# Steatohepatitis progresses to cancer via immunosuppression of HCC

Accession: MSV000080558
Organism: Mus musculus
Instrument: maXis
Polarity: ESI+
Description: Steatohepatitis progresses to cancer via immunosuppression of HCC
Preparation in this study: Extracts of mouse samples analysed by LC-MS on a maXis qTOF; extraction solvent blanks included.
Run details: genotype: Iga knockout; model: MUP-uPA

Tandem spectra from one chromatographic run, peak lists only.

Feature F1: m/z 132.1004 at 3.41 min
{"ions": [[132.0984, 100], [86.0931, 46], [113.9596, 19], [87.0957, 10], [111.0171, 10], [108.9855, 5]]}

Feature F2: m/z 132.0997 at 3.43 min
{"ions": [[132.1001, 100], [86.0934, 53], [104.0045, 7], [90.0098, 6], [113.9585, 5], [90.9013, 4]]}

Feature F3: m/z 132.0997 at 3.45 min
{"ions": [[86.0939, 100], [132.1003, 99], [113.9664, 11], [122.0162, 7], [87.0966, 7], [117.0503, 5]]}

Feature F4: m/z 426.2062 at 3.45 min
{"ions": [[180.1012, 100], [305.1855, 41], [120.0796, 10], [424.1831, 10], [181.1028, 10], [138.0923, 8], [126.0905, 7], [116.0688, 7], [121.0875, 6], [306.1931, 6]]}

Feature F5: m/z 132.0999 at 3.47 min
{"ions": [[132.0992, 100], [86.0922, 24], [113.9602, 17], [121.0297, 12], [114.9565, 6], [122.0165, 4]]}

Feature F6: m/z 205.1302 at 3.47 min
{"ions": [[205.1285, 100], [178.1171, 19], [187.1123, 13], [144.0564, 10], [183.0205, 10], [81.0502, 9], [181.9850, 9], [133.0855, 7], [128.0509, 7], [166.9774, 4]]}

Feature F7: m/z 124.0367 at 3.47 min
{"ions": [[124.0367, 100], [113.9583, 13], [83.9781, 7], [122.0241, 6], [110.0220, 5], [84.9526, 4]]}

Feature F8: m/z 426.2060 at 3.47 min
{"ions": [[180.1003, 100], [305.1855, 55], [181.1037, 24], [389.2655, 19], [335.2379, 14], [371.2554, 13], [353.2370, 12], [235.1694, 10], [84.0411, 9], [426.2071, 8]]}

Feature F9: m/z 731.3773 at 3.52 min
{"ions": [[731.3746, 100], [665.3251, 57], [728.3698, 34], [120.0794, 28], [385.2031, 25], [698.3552, 24], [368.1835, 23], [729.3311, 21], [672.8566, 20], [665.8294, 20]]}

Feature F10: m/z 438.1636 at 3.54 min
{"ions": [[438.1611, 100], [326.2008, 36], [180.1011, 36], [229.1551, 31], [270.1887, 29], [387.2502, 22], [339.2191, 21], [420.1492, 20], [315.1950, 17], [421.1514, 17]]}

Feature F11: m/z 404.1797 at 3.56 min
{"ions": [[404.1770, 100], [229.1507, 94], [386.1575, 26], [261.1235, 25], [289.1142, 20], [369.2334, 20], [230.1583, 18], [384.1695, 17], [337.9915, 15], [118.0852, 14]]}

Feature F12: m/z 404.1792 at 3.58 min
{"ions": [[229.1529, 100], [404.1762, 28], [386.1682, 13], [271.1045, 11], [116.0660, 11], [230.1195, 10], [230.1569, 9], [358.1773, 9], [402.2017, 9], [385.2066, 8]]}

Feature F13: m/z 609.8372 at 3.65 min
{"ions": [[609.8361, 100], [185.1649, 70], [213.1623, 34], [608.3146, 26], [607.3247, 25], [228.1332, 24], [486.2564, 23], [86.0959, 22], [277.1147, 20], [359.1623, 20]]}

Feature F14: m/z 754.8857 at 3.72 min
{"ions": [[754.8813, 100], [132.0773, 29], [551.2961, 24], [753.3710, 18], [752.8718, 17], [130.0652, 16], [288.1307, 15], [574.2202, 15], [179.1208, 14], [589.2357, 14]]}

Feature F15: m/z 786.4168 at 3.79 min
{"ions": [[786.4172, 100], [220.0927, 9], [296.1341, 8], [621.3610, 6], [167.0905, 6], [184.0701, 5], [195.0879, 5], [777.4106, 5], [281.0928, 5], [395.1927, 5]]}

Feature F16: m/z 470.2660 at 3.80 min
{"ions": [[470.2634, 100], [345.1792, 38], [271.1498, 19], [468.2406, 19], [216.1049, 15], [159.0663, 15], [166.0841, 14], [467.1610, 14], [468.3039, 14], [199.1817, 13]]}

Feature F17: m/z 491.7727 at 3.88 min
{"ions": [[132.0991, 100], [399.7108, 86], [334.1649, 61], [86.0934, 57], [185.1268, 48], [491.7768, 40], [371.1738, 38], [101.0677, 32], [157.1315, 32], [426.2196, 23]]}

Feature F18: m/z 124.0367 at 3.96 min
{"ions": [[124.0378, 100], [113.9607, 11], [108.0747, 7], [78.0194, 4]]}

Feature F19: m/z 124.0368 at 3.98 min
{"ions": [[124.0376, 100], [80.0424, 5], [78.0307, 3]]}

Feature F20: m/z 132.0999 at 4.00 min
{"ions": [[86.0939, 100], [132.1018, 83], [113.9595, 13], [116.9829, 7]]}

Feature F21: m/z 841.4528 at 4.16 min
{"ions": [[841.4600, 100], [678.8416, 16], [195.0863, 11], [367.2039, 11], [120.0788, 9], [178.0580, 9], [538.1725, 8], [136.0732, 7], [664.8363, 7], [296.0965, 7]]}

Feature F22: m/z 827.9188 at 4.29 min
{"ions": [[827.9155, 100], [805.4215, 71], [806.4267, 44], [212.1006, 41], [482.2061, 39], [120.0783, 37], [761.3784, 32], [403.2061, 31], [116.0657, 29], [435.2243, 23]]}

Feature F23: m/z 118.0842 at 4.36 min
{"ions": [[118.0837, 100], [117.0742, 10], [117.9590, 5], [116.9855, 4]]}

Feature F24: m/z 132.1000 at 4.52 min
{"ions": [[86.0935, 100], [132.1017, 88], [104.0074, 12], [90.9452, 11], [129.0321, 10], [90.9009, 7], [87.0888, 6]]}

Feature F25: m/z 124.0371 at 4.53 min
{"ions": [[124.0382, 100], [80.0453, 6]]}

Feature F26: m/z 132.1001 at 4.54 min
{"ions": [[132.1004, 100], [86.0928, 73], [112.0266, 17], [122.0164, 16], [114.0984, 7], [113.9556, 6], [100.9392, 6], [123.0200, 6]]}

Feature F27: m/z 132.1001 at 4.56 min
{"ions": [[86.0927, 100], [132.1000, 85], [113.9606, 12], [89.0111, 9], [100.9883, 7], [90.8993, 6], [80.9880, 4]]}

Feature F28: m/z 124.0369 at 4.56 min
{"ions": [[124.0372, 100], [112.0291, 6], [109.0354, 3], [113.9623, 3]]}

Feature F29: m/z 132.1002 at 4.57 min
{"ions": [[132.1011, 100], [86.0934, 79], [87.0983, 14], [121.0308, 10], [108.9880, 6], [85.9440, 6], [90.0884, 5], [83.0101, 5]]}

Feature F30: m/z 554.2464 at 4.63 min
{"ions": [[554.2460, 100], [536.2399, 16], [518.2269, 13], [551.3175, 11], [552.3007, 9], [551.3904, 9], [456.3063, 8], [455.2821, 8], [313.2010, 8], [500.2121, 8]]}

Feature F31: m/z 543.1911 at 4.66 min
{"ions": [[543.1949, 100], [445.2282, 66], [427.2116, 46], [507.4998, 46], [525.1872, 34], [541.1463, 21], [463.2287, 19], [467.3201, 19], [443.1848, 19], [276.0904, 17]]}

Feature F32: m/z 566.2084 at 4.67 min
{"ions": [[543.1922, 100], [445.2249, 65], [427.2123, 38], [544.1972, 29], [525.1880, 22], [446.2340, 14], [409.2052, 13], [428.2211, 12], [463.2351, 11], [526.1860, 7]]}

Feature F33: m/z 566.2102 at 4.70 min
{"ions": [[543.1914, 100], [445.2270, 53], [427.2125, 39], [544.2006, 33], [525.1846, 26], [409.2090, 24], [545.2017, 24], [446.2221, 17], [463.2310, 12], [371.2566, 10]]}

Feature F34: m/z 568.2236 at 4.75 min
{"ions": [[545.2088, 100], [527.1999, 65], [411.2219, 58], [429.2304, 38], [393.2112, 29], [447.2427, 27], [546.2153, 17], [528.2002, 15], [412.2227, 14], [430.2379, 12]]}

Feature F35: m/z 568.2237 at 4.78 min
{"ions": [[545.2078, 100], [527.1999, 56], [411.2212, 39], [447.2420, 32], [429.2317, 30], [546.2103, 20], [393.2082, 16], [412.2240, 16], [509.1873, 15], [528.2003, 11]]}

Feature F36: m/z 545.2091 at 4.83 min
{"ions": [[545.2078, 100], [527.1974, 80], [355.2610, 54], [411.2165, 37], [543.1613, 33], [356.2602, 23], [429.2311, 23], [409.1776, 22], [447.2428, 21], [445.2140, 21]]}

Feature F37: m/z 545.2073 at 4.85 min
{"ions": [[545.2106, 100], [527.1956, 72], [429.2947, 50], [355.2668, 44], [429.2322, 31], [526.5022, 25], [411.2220, 24], [409.1873, 23], [509.1951, 21], [412.2227, 18]]}

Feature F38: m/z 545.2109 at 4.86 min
{"ions": [[429.2957, 100], [545.2041, 77], [429.2302, 56], [527.2001, 43], [498.4953, 39], [508.0004, 36], [356.2653, 34], [355.2672, 33], [411.2239, 29], [427.1874, 26]]}

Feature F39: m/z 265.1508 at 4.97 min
{"ions": [[263.1475, 100], [215.1147, 39], [119.0831, 31], [224.1210, 31], [236.1338, 29], [265.1496, 28], [233.0827, 26], [225.1241, 20], [147.1210, 20], [233.1286, 19]]}

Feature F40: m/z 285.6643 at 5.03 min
{"ions": [[224.1250, 100], [251.1398, 90], [260.1435, 78], [242.1376, 64], [272.1546, 55], [206.1137, 49], [233.1304, 33], [196.0971, 29], [197.1064, 28], [254.1425, 26]]}

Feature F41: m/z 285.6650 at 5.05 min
{"ions": [[224.1240, 100], [242.1352, 92], [251.1413, 87], [272.1551, 74], [233.1299, 70], [260.1463, 64], [215.1192, 56], [206.1126, 26], [263.1503, 26], [254.1437, 21]]}

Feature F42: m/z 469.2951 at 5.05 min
{"ions": [[447.2411, 100], [465.2521, 82], [457.7881, 77], [458.2902, 67], [419.2643, 66], [355.2639, 66], [429.2292, 58], [411.2203, 49], [410.2589, 39], [428.2702, 34]]}

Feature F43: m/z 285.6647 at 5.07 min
{"ions": [[224.1245, 100], [215.1180, 61], [233.1294, 57], [251.1384, 55], [260.1475, 51], [242.1352, 45], [272.1530, 34], [206.1110, 27], [254.1465, 16], [274.1552, 14]]}

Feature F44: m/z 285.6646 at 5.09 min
{"ions": [[224.1241, 100], [233.1310, 68], [215.1193, 57], [242.1334, 56], [251.1405, 48], [272.1537, 44], [206.1129, 42], [260.1468, 26], [263.1483, 22], [254.1441, 15]]}

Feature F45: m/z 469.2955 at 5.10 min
{"ions": [[447.2417, 100], [465.2515, 86], [355.2629, 70], [429.2307, 70], [457.7867, 62], [419.2628, 60], [410.2590, 51], [446.2786, 48], [428.2680, 47], [458.2906, 47]]}

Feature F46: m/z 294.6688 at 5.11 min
{"ions": [[214.0995, 100], [273.1411, 85], [282.1497, 77], [223.1062, 74], [171.1208, 68], [154.9872, 65], [275.1991, 65], [235.1136, 55], [113.9648, 54], [245.1376, 51]]}

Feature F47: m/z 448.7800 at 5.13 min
{"ions": [[447.2421, 100], [373.2743, 82], [447.2695, 75], [419.2674, 66], [355.2589, 50], [429.2311, 43], [147.1170, 39], [437.2738, 35], [419.7615, 35], [356.2727, 34]]}

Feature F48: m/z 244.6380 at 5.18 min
{"ions": [[224.1259, 100], [233.1284, 82], [241.1279, 71], [215.1168, 51], [242.1373, 46], [223.1173, 26], [206.1160, 23], [200.1153, 21], [157.1035, 15], [225.1215, 13]]}

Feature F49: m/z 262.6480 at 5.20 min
{"ions": [[241.1268, 100], [250.1310, 92], [232.1189, 35], [242.1291, 31], [223.1141, 31], [261.1328, 21], [223.0933, 20], [259.1449, 18], [182.0932, 17], [199.0635, 16]]}

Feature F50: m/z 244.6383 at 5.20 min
{"ions": [[241.1261, 100], [224.1234, 85], [232.1217, 84], [233.1311, 70], [215.1190, 45], [223.1156, 42], [242.1345, 37], [206.1145, 31], [243.1320, 22], [214.1124, 21]]}

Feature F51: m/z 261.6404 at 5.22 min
{"ions": [[241.1286, 100], [223.1171, 72], [250.1353, 68], [232.1228, 51], [133.1008, 22], [241.1035, 21], [162.1304, 16], [156.0689, 14], [191.1073, 13], [214.1117, 12]]}

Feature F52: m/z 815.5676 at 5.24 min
{"ions": [[373.2749, 100], [355.2641, 79], [407.2794, 76], [353.2457, 69], [389.2652, 61], [371.2553, 61], [354.2468, 30], [356.2713, 24], [335.2368, 22], [374.2715, 21]]}

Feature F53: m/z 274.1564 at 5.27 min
{"ions": [[224.1251, 100], [272.1533, 84], [263.1487, 60], [250.1366, 42], [113.9589, 31], [196.0938, 31], [254.1455, 30], [233.1343, 28], [264.1474, 23], [215.1187, 23]]}

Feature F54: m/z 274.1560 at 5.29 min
{"ions": [[224.1247, 100], [263.1497, 65], [215.1228, 41], [272.1541, 37], [223.1133, 32], [133.1007, 31], [196.1040, 30], [233.1304, 29], [159.1117, 28], [233.0842, 27]]}

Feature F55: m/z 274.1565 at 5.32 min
{"ions": [[224.1246, 100], [263.1505, 87], [233.1293, 70], [272.1576, 47], [267.0901, 33], [206.1141, 33], [85.0621, 29], [117.0616, 29], [260.1520, 29], [235.1096, 28]]}

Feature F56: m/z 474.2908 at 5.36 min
{"ions": [[431.2760, 100], [474.2939, 70], [432.2813, 27], [447.2700, 18], [355.2614, 16], [447.2426, 14], [429.2253, 13], [431.2301, 12], [215.1373, 12], [472.3202, 11]]}

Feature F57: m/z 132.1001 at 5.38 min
{"ions": [[132.1007, 100], [86.0939, 72], [87.0950, 8], [101.1043, 4]]}

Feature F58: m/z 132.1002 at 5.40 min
{"ions": [[132.0994, 100], [86.0933, 89], [129.0688, 5], [88.0106, 4], [122.0185, 4]]}

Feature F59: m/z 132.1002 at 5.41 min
{"ions": [[132.0997, 100], [86.0928, 43], [113.9620, 10], [117.0682, 5], [97.0252, 5], [112.0227, 5], [94.0214, 5], [108.9818, 4], [90.8995, 3], [122.0193, 3]]}

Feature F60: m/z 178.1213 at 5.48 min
{"ions": [[178.1201, 100], [159.0089, 11], [131.0058, 8], [148.9993, 8], [121.0972, 8], [119.0432, 7], [128.0709, 5]]}

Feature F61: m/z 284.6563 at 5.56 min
{"ions": [[214.1119, 100], [232.1244, 91], [262.1460, 46], [253.1357, 45], [250.1316, 36], [85.0615, 33], [215.1175, 32], [271.1466, 32], [224.1201, 25], [94.9097, 25]]}

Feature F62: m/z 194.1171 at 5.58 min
{"ions": [[194.1147, 100], [83.0685, 19], [135.0377, 13], [174.9725, 13], [136.0549, 13], [82.0629, 9], [84.0781, 9], [175.8291, 9], [176.0694, 8], [175.1097, 8]]}

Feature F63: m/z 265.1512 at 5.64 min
{"ions": [[254.1440, 100], [233.1293, 94], [242.1348, 74], [224.1254, 74], [263.1488, 42], [215.1188, 37], [169.0652, 19], [187.0850, 16], [256.1402, 14], [213.1632, 11]]}

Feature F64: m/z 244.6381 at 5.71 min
{"ions": [[242.1349, 100], [233.1291, 69], [224.1248, 64], [215.1185, 23], [197.0984, 14], [145.1011, 7], [203.0966, 7], [170.0793, 6], [226.1228, 6], [243.1380, 6]]}

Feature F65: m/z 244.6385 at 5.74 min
{"ions": [[242.1358, 100], [233.1300, 83], [224.1220, 47], [206.1171, 11], [177.0836, 10], [243.1326, 9], [215.1209, 7], [95.0818, 7], [161.0719, 6], [178.0896, 6]]}

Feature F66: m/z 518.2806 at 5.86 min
{"ions": [[495.2606, 100], [431.2489, 91], [467.2713, 67], [413.2352, 62], [395.2278, 42], [449.2654, 29], [496.2690, 28], [497.2729, 26], [432.2605, 24], [450.2574, 24]]}

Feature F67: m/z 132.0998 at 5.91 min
{"ions": [[132.0993, 100], [86.0931, 69], [87.0902, 4]]}

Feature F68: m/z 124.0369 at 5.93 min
{"ions": [[124.0372, 100], [98.0195, 6], [96.0765, 5], [106.0710, 5], [80.0452, 4]]}

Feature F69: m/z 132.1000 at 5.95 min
{"ions": [[132.0997, 100], [86.0938, 70], [88.6474, 5], [91.5286, 2]]}

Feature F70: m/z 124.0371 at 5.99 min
{"ions": [[124.0377, 100], [113.9596, 5], [96.0456, 3]]}

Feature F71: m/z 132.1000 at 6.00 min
{"ions": [[86.0934, 100], [132.0999, 80], [87.0972, 10], [93.0171, 9], [84.0129, 6], [115.0711, 4], [104.8495, 3]]}

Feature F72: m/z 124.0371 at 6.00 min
{"ions": [[124.0385, 100], [78.0308, 4], [89.0112, 4], [80.0450, 3], [83.0594, 3], [81.0534, 3], [102.9678, 2]]}

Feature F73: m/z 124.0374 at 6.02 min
{"ions": [[124.0369, 100], [115.9634, 3], [80.0472, 2], [114.9658, 2], [113.9606, 2]]}

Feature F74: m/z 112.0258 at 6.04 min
{"ions": [[112.0247, 100], [93.0168, 29], [100.1059, 21], [90.0123, 16], [99.0107, 14], [84.0109, 12], [81.0050, 12], [97.0088, 10], [100.9100, 5]]}

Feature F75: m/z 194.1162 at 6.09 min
{"ions": [[194.1145, 100], [167.0182, 17], [149.0072, 13], [155.0332, 11], [164.0963, 11], [86.9301, 10], [113.0823, 10], [177.0174, 9], [190.9757, 9], [135.0397, 9]]}

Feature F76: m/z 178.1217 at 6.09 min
{"ions": [[178.1201, 100], [119.0484, 16], [133.0361, 14], [156.0795, 14], [168.9802, 14], [149.0018, 12], [157.9881, 12], [136.9311, 11], [167.0228, 11], [137.0087, 11]]}

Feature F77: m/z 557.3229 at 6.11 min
{"ions": [[557.3293, 100], [335.2244, 16], [85.0269, 10], [164.0338, 8], [522.2839, 7], [149.1365, 7], [522.3530, 7], [242.1472, 6], [243.1504, 6], [456.3221, 6]]}

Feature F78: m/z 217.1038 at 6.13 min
{"ions": [[217.1031, 100], [195.0142, 20], [159.0076, 17], [193.1789, 13], [172.0936, 10], [193.0970, 10], [192.0817, 9], [145.1016, 8], [149.0109, 7], [173.9860, 7]]}

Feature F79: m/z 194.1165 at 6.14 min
{"ions": [[135.0451, 100], [135.1115, 32], [161.0834, 32], [164.9819, 31], [171.1093, 29], [147.9586, 24], [148.0002, 24], [174.9780, 24], [152.0003, 21], [175.0300, 20]]}

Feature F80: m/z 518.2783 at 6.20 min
{"ions": [[495.2628, 100], [431.2468, 49], [449.2584, 35], [413.2349, 31], [467.2694, 26], [496.2638, 23], [432.2458, 17], [395.2243, 16], [447.2400, 16], [518.2787, 11]]}

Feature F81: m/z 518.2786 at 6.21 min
{"ions": [[495.2636, 100], [467.2646, 71], [449.2624, 57], [431.2473, 45], [413.2366, 38], [450.2585, 29], [496.2699, 24], [432.2493, 20], [395.2235, 17], [468.2710, 17]]}

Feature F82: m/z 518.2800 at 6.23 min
{"ions": [[495.2628, 100], [413.2339, 59], [431.2513, 42], [467.2689, 36], [449.2558, 29], [496.2636, 24], [395.2278, 20], [414.2381, 14], [468.2720, 9], [396.2294, 8]]}

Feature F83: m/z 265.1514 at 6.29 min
{"ions": [[244.1211, 100], [254.2008, 75], [109.0982, 64], [203.0630, 61], [243.1413, 59], [159.1164, 57], [214.0024, 57], [109.0625, 52], [131.0831, 52], [257.1339, 50]]}

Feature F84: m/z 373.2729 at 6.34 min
{"ions": [[355.2651, 100], [357.2781, 70], [159.1162, 34], [356.2705, 29], [309.2533, 24], [337.2546, 21], [358.2827, 19], [82.0702, 18], [310.2507, 18], [211.1534, 18]]}

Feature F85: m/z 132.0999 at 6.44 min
{"ions": [[86.0936, 100], [132.0998, 92], [87.0962, 7], [113.9620, 7], [121.0304, 7], [87.1089, 7], [90.0104, 5], [90.9022, 3], [107.0054, 2]]}

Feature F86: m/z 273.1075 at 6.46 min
{"ions": [[273.1075, 100], [219.0175, 45], [206.0689, 40], [202.1087, 31], [139.0333, 29], [135.0740, 27], [252.1344, 20], [131.0039, 19], [244.0781, 17], [248.0865, 16]]}

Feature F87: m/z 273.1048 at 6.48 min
{"ions": [[139.0313, 100], [273.1071, 66], [148.0376, 60], [149.0143, 40], [119.0799, 35], [206.0675, 33], [244.0682, 30], [135.0806, 21], [140.0188, 17], [203.0360, 17]]}

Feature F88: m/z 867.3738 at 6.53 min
{"ions": [[453.1668, 100], [454.1706, 16], [455.1663, 11], [437.1899, 7], [438.2001, 3]]}

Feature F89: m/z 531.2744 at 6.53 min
{"ions": [[119.0840, 100], [437.1903, 89], [415.2198, 36], [531.2766, 26], [118.0878, 21], [438.1935, 21], [263.1252, 19], [279.0211, 19], [454.2023, 19], [353.2559, 18]]}

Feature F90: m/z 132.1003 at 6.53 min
{"ions": [[86.0942, 100], [132.0987, 70], [120.0283, 10], [88.0212, 8], [92.8982, 7], [104.0052, 7], [88.0078, 6], [100.9400, 6], [87.0988, 5]]}

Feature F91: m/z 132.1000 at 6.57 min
{"ions": [[132.1004, 100], [86.0934, 70], [112.0252, 10], [92.0371, 6], [88.0135, 4], [122.0153, 4], [113.9450, 4]]}

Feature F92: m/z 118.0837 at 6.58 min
{"ions": [[118.0855, 100], [108.0235, 12], [104.0166, 10], [101.0577, 8], [100.0773, 8]]}

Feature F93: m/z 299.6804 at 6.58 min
{"ions": [[224.1238, 100], [256.1522, 93], [247.1469, 76], [258.1017, 63], [292.1101, 60], [145.0983, 56], [265.1605, 54], [277.1667, 54], [229.1252, 53], [161.1354, 48]]}

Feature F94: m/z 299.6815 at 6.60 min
{"ions": [[256.1520, 100], [265.1513, 83], [238.1385, 42], [286.1612, 28], [268.1612, 28], [122.8814, 22], [267.0716, 22], [224.1247, 20], [267.8304, 20], [196.0872, 19]]}

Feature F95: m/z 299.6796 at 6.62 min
{"ions": [[238.1448, 100], [256.1529, 74], [282.2787, 53], [216.2143, 47], [247.1492, 44], [259.1404, 32], [284.2949, 32], [232.1422, 30], [279.1262, 30], [297.3630, 30]]}

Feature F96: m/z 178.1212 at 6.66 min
{"ions": [[178.1200, 100], [124.0823, 14], [149.0089, 14], [112.9937, 9], [137.0102, 8], [159.0050, 7], [160.0737, 7], [155.9658, 5], [126.0418, 4], [135.9223, 4]]}

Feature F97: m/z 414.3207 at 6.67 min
{"ions": [[414.3261, 100], [357.2750, 47], [119.0842, 38], [395.2956, 22], [189.0605, 19], [412.3055, 18], [137.1260, 16], [215.1789, 16], [175.1435, 15], [228.1920, 15]]}

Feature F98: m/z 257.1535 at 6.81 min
{"ions": [[234.1371, 100], [246.1478, 87], [225.1324, 87], [216.1263, 20], [243.1452, 16], [237.1395, 13], [255.1487, 12], [197.0966, 12], [121.0969, 12], [184.0925, 12]]}

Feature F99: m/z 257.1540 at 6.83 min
{"ions": [[234.1381, 100], [246.1458, 75], [225.1328, 54], [237.1411, 37], [243.1419, 13], [255.1501, 10], [207.1243, 6], [233.1256, 6], [216.1263, 6], [227.1333, 6]]}

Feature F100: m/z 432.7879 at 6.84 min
{"ions": [[357.2798, 100], [431.2466, 78], [412.2770, 78], [421.2796, 73], [413.2346, 55], [412.7751, 52], [403.2694, 38], [395.2272, 35], [421.7792, 30], [414.2401, 21]]}
